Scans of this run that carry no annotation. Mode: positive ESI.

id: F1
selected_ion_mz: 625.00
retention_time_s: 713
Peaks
559.1307 [1000]
560.1315 [484]
554.3695 [453]
561.1295 [350]
554.8717 [268]
538.3388 [263]
560.3528 [242]
309.2789 [160]
538.8407 [138]
560.8530 [134]

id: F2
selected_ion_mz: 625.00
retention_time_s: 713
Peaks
559.1311 [1000]
560.1316 [489]
554.3697 [359]
561.1295 [343]
538.3394 [236]
554.8717 [196]
560.3536 [165]
309.2792 [136]
538.8410 [132]
516.3268 [127]

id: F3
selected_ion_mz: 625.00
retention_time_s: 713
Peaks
559.1310 [1000]
560.1317 [484]
561.1297 [355]
554.3703 [310]
538.3390 [214]
554.8719 [176]
516.3259 [156]
309.2787 [129]
538.8412 [124]
562.1297 [121]

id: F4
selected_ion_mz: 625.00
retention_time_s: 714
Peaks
559.1312 [1000]
560.1317 [497]
561.1295 [345]
554.3703 [281]
538.3392 [192]
516.3255 [179]
554.8714 [156]
309.2791 [122]
562.1296 [115]
538.8404 [103]

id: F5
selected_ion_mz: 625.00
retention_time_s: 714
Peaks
559.1305 [1000]
560.1309 [487]
561.1293 [345]
554.3698 [248]
516.3261 [201]
538.3391 [157]
554.8719 [146]
309.2788 [126]
562.1287 [113]
516.8278 [105]

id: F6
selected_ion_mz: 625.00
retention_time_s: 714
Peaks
559.1310 [1000]
560.1315 [461]
561.1295 [342]
554.3704 [272]
516.3256 [220]
554.8714 [147]
494.3136 [138]
309.2796 [135]
538.3389 [117]
516.8279 [114]

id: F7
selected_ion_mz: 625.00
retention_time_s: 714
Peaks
559.1307 [1000]
560.1314 [462]
561.1293 [335]
554.3704 [283]
516.3257 [229]
494.3127 [189]
554.8716 [166]
309.2787 [147]
494.5658 [119]
516.8267 [118]

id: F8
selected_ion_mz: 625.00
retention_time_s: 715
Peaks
559.1307 [1000]
560.1315 [473]
561.1289 [331]
554.3701 [320]
494.3131 [244]
516.3260 [202]
554.8717 [180]
309.2787 [176]
494.5653 [137]
494.8148 [125]

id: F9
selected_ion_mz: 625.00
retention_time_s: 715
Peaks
559.1316 [1000]
560.1318 [450]
554.3700 [375]
561.1295 [325]
494.3135 [298]
309.2794 [229]
554.8730 [208]
516.3259 [184]
494.8153 [152]
472.3001 [147]

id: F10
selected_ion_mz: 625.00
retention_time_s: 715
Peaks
559.1311 [1000]
554.3701 [516]
560.1316 [479]
494.3134 [382]
309.2788 [363]
561.1298 [344]
554.8707 [279]
472.2999 [229]
494.8149 [205]
279.0940 [197]

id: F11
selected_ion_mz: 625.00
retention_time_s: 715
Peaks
559.1308 [1000]
554.3698 [714]
309.2788 [586]
494.3134 [447]
560.1313 [445]
554.8728 [419]
472.2995 [398]
201.0465 [327]
279.0932 [312]
561.1303 [310]

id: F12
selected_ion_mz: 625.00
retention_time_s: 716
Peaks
554.3697 [1000]
309.2789 [953]
559.1318 [843]
472.3002 [630]
554.8717 [614]
279.0943 [513]
201.0471 [490]
494.3135 [459]
517.3339 [373]
560.1321 [354]

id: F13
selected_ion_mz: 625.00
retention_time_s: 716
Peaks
309.2790 [1000]
554.3705 [990]
201.0466 [534]
554.8717 [530]
472.2997 [520]
279.0931 [504]
559.1304 [375]
133.0867 [317]
100.0760 [298]
458.3035 [289]

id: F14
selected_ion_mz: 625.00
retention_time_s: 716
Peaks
309.2790 [1000]
554.3702 [745]
201.0464 [432]
279.0939 [421]
554.8724 [390]
100.0760 [276]
472.3005 [276]
133.0862 [271]
283.2633 [243]
517.3334 [242]

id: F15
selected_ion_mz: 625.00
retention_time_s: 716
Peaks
309.2791 [1000]
554.3694 [607]
201.0467 [487]
279.0938 [486]
554.8720 [365]
310.3107 [297]
133.0860 [278]
100.0760 [272]
603.4445 [248]
458.3019 [231]

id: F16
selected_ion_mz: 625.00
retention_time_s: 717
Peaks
309.2790 [1000]
554.3700 [551]
603.4427 [425]
279.0934 [418]
201.0463 [406]
310.3103 [293]
554.8721 [292]
133.0861 [274]
100.0762 [246]
427.3399 [243]

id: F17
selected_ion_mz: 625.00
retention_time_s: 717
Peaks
309.2790 [1000]
603.4437 [625]
554.3699 [442]
201.0465 [384]
279.0936 [364]
310.3097 [306]
133.0866 [285]
559.4175 [252]
100.0758 [232]
427.3385 [231]

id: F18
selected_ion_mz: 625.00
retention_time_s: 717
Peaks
309.2789 [1000]
603.4442 [784]
559.4186 [443]
201.0464 [368]
279.0935 [342]
554.3688 [337]
310.3100 [326]
427.3389 [320]
471.3651 [274]
515.3926 [271]

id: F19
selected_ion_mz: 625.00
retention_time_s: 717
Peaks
603.4441 [1000]
309.2793 [988]
559.4173 [634]
515.3917 [427]
427.3390 [418]
279.0935 [404]
471.3654 [402]
201.0463 [396]
554.3698 [316]
604.4479 [297]

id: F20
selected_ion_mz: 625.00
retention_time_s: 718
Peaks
603.4442 [1000]
309.2790 [902]
559.4180 [801]
515.3917 [593]
427.3396 [532]
471.3653 [531]
383.3132 [352]
279.0931 [333]
201.0464 [326]
604.4479 [297]

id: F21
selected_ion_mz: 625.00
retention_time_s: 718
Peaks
559.4175 [1000]
603.4434 [984]
515.3913 [825]
309.2787 [824]
471.3653 [809]
427.3392 [679]
383.3133 [449]
201.0466 [350]
279.0934 [315]
604.4484 [288]

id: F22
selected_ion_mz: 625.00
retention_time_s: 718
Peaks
471.3651 [1000]
515.3917 [989]
559.4173 [973]
427.3391 [822]
603.4443 [810]
309.2791 [695]
383.3130 [474]
560.4219 [282]
201.0460 [259]
516.3959 [256]

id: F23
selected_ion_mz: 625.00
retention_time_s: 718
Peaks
471.3658 [1000]
515.3915 [865]
427.3389 [734]
559.4178 [730]
603.4441 [477]
309.2787 [476]
383.3132 [365]
472.3692 [233]
516.3953 [218]
279.0934 [214]

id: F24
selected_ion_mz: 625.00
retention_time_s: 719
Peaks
471.3656 [1000]
515.3918 [836]
427.3394 [802]
559.4183 [612]
309.2788 [397]
383.3136 [333]
603.4435 [302]
472.3685 [240]
516.3954 [230]
201.0463 [185]

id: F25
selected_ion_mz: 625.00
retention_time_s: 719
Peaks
471.3658 [1000]
515.3920 [789]
427.3395 [762]
559.4178 [477]
309.2791 [332]
383.3132 [267]
472.3697 [255]
516.3958 [209]
201.0471 [196]
603.4433 [187]

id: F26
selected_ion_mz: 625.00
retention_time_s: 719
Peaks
471.3654 [1000]
427.3397 [742]
515.3922 [685]
559.4183 [346]
309.2789 [313]
472.3691 [230]
383.3132 [215]
201.0470 [189]
516.3959 [175]
279.0940 [173]

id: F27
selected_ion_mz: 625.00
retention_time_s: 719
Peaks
471.3655 [1000]
427.3390 [705]
515.3920 [613]
309.2790 [309]
559.4176 [261]
472.3694 [245]
201.0469 [198]
383.3139 [191]
279.0936 [188]
613.4270 [173]

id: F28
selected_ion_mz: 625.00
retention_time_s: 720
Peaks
471.3657 [1000]
427.3394 [656]
515.3917 [498]
309.2787 [342]
613.4277 [279]
279.0944 [270]
201.0468 [259]
472.3694 [220]
605.4046 [190]
559.4184 [189]

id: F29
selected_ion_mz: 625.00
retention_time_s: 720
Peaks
471.3655 [1000]
427.3390 [617]
515.3920 [455]
309.2789 [381]
613.4278 [377]
279.0934 [339]
201.0468 [323]
605.4058 [238]
472.3688 [237]
284.2943 [194]

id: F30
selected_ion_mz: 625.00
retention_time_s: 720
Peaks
471.3650 [1000]
284.2948 [615]
427.3392 [544]
613.4268 [440]
201.0467 [419]
279.0936 [411]
309.2784 [382]
605.4027 [347]
515.3914 [345]
569.4009 [225]

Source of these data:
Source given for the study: cover crops
Preparation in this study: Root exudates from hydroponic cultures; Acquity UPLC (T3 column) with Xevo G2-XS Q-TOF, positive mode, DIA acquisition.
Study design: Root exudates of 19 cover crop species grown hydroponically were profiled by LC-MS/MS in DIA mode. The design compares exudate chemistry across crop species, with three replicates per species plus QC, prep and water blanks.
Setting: hydroponic
Method: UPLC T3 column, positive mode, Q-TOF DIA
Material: root exudate
Project: CoverCrop RootExudates LCMS/MS DIA
